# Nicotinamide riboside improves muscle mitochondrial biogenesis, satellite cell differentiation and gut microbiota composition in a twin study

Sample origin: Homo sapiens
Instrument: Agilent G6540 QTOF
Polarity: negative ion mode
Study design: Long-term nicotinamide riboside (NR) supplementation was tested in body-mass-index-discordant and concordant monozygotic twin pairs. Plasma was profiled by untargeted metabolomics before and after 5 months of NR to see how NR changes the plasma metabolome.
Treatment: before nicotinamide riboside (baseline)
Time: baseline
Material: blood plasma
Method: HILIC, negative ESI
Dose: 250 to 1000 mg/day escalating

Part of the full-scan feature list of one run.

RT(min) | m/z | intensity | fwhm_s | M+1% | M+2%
4.55 | 634.998 | 9.3e2 | 5 | - | -
4.55 | 406.996 | 9.3e2 | 6 | - | -
4.55 | 256.986 | 8.8e2 | 3 | - | -
4.55 | 388.989 | 8.7e2 | 7 | - | -
4.55 | 368.980 | 8.5e2 | 6 | - | -
4.62 | 1336.759 | 9.1e2 | 9 | 43 | -
4.64 | 962.827 | 1.3e3 | 8 | - | -
4.64 | 113.989 | 1.2e3 | 8 | - | -
4.65 | 1472.731 | 1.1e3 | 6 | 26 | -
4.66 | 1404.748 | 9.0e2 | 8 | - | -
4.67 | 1030.816 | 1.1e3 | 9 | - | -
4.67 | 1166.790 | 1.1e3 | 6 | - | -
4.67 | 1234.775 | 9.3e2 | 10 | - | -
4.68 | 1268.772 | 1.3e3 | 10 | 36 | -
4.68 | 826.856 | 1.2e3 | 9 | - | -
4.68 | 758.865 | 1.0e3 | 6 | - | -
4.70 | 894.841 | 1.2e3 | 10 | - | -
4.72 | 264.991 | 1.0e3 | 4 | - | -
4.72 | 318.984 | 8.2e2 | 7 | - | -
4.73 | 314.989 | 1.0e3 | 9 | - | -
4.74 | 356.998 | 8.5e2 | 7 | - | -
4.75 | 294.986 | 1.3e3 | 8 | - | -
4.75 | 344.983 | 1.1e3 | 7 | - | -
4.76 | 300.994 | 8.8e2 | 12 | - | -
4.76 | 572.994 | 8.2e2 | 3 | - | -
4.76 | 242.989 | 8.2e2 | 7 | - | -
4.77 | 566.998 | 9.2e2 | 17 | - | -
4.77 | 544.989 | 8.9e2 | 12 | - | -
4.77 | 412.985 | 8.8e2 | 7 | - | -
4.77 | 400.998 | 8.7e2 | 9 | - | -
4.77 | 663.000 | 8.6e2 | 14 | - | -
4.78 | 314.995 | 8.8e2 | 8 | - | -
4.78 | 424.990 | 8.8e2 | 12 | - | -
4.78 | 821.017 | 8.5e2 | 5 | - | -
4.78 | 590.993 | 8.5e2 | 4 | - | -
4.78 | 564.999 | 8.4e2 | 7 | - | -
4.79 | 318.989 | 1.1e3 | 4 | - | -
4.79 | 704.999 | 1.0e3 | 21 | - | -
4.79 | 580.990 | 1.0e3 | 12 | - | -
4.79 | 505.002 | 9.6e2 | 12 | - | -
4.79 | 568.990 | 9.1e2 | 6 | - | -
4.79 | 494.989 | 8.3e2 | 7 | - | -
4.79 | 486.993 | 8.3e2 | 9 | - | -
4.79 | 789.002 | 8.3e2 | 17 | - | -
4.79 | 418.997 | 8.2e2 | 7 | - | -
4.80 | 572.998 | 1.1e3 | 54 | - | -
4.80 | 394.982 | 1.0e3 | 4 | - | -
4.80 | 452.998 | 8.8e2 | 4 | - | -
4.80 | 428.995 | 8.2e2 | 9 | - | -
4.81 | 514.998 | 9.2e2 | 12 | - | -
4.81 | 554.997 | 8.8e2 | 7 | - | -
4.81 | 464.999 | 8.4e2 | 9 | - | -
4.82 | 374.988 | 1.1e3 | 12 | - | -
4.82 | 338.991 | 9.3e2 | 6 | - | -
4.82 | 602.996 | 8.9e2 | 20 | - | -
4.82 | 384.994 | 8.9e2 | 9 | - | -
4.83 | 687.003 | 1.1e3 | 6 | - | -
4.83 | 422.997 | 9.3e2 | 6 | - | -
4.84 | 294.989 | 1.1e3 | 2 | - | -
4.84 | 482.997 | 8.2e2 | 18 | - | -
4.85 | 416.995 | 8.9e2 | 7 | - | -
4.85 | 326.994 | 8.8e2 | 2 | - | -
4.85 | 578.867 | 8.6e2 | 10 | - | -
4.86 | 344.988 | 1.2e3 | 10 | - | -
4.87 | 456.992 | 1.0e3 | 24 | - | -
4.87 | 324.990 | 1.0e3 | 4 | - | -
4.87 | 322.993 | 8.7e2 | 2 | - | -
4.87 | 332.996 | 8.3e2 | 11 | - | -
4.87 | 450.991 | 8.2e2 | 12 | - | -
4.88 | 134.865 | 8.2e2 | 6 | - | -
4.89 | 306.998 | 9.8e2 | 12 | - | -
4.89 | 318.990 | 9.5e2 | 7 | - | -
4.89 | 883.002 | 9.2e2 | 5 | - | -
4.89 | 533.002 | 9.0e2 | 17 | - | -
4.90 | 368.991 | 9.1e2 | 3 | - | -
4.90 | 228.992 | 8.3e2 | 8 | - | -
4.91 | 552.995 | 9.2e2 | 8 | - | -
4.91 | 438.992 | 8.8e2 | 13 | - | -
4.91 | 370.999 | 8.7e2 | 8 | - | -
4.91 | 392.986 | 8.5e2 | 4 | - | -
4.92 | 314.992 | 1.1e3 | 13 | - | -
4.92 | 514.994 | 9.5e2 | 10 | - | -
4.92 | 701.010 | 8.8e2 | 10 | - | -
4.92 | 374.993 | 8.6e2 | 7 | - | -
4.93 | 235.007 | 1.2e3 | 4 | - | -
4.93 | 356.996 | 1.2e3 | 10 | - | -
4.94 | 324.987 | 1.2e3 | 4 | - | -
4.94 | 637.004 | 1.0e3 | 21 | - | -
4.94 | 522.993 | 9.4e2 | 7 | - | -
4.94 | 430.994 | 9.1e2 | 24 | - | -
4.94 | 379.007 | 8.7e2 | 4 | - | -
4.95 | 302.997 | 1.2e3 | 5 | - | -
4.95 | 468.994 | 9.4e2 | 26 | - | -
4.95 | 362.993 | 8.3e2 | 3 | - | -
4.96 | 350.992 | 1.1e3 | 17 | - | -
4.96 | 450.998 | 1.1e3 | 13 | - | -
4.96 | 508.996 | 9.0e2 | 14 | - | -
4.96 | 538.994 | 8.6e2 | 15 | - | -
4.96 | 280.983 | 8.5e2 | 17 | - | -
4.97 | 466.992 | 9.5e2 | 6 | - | -
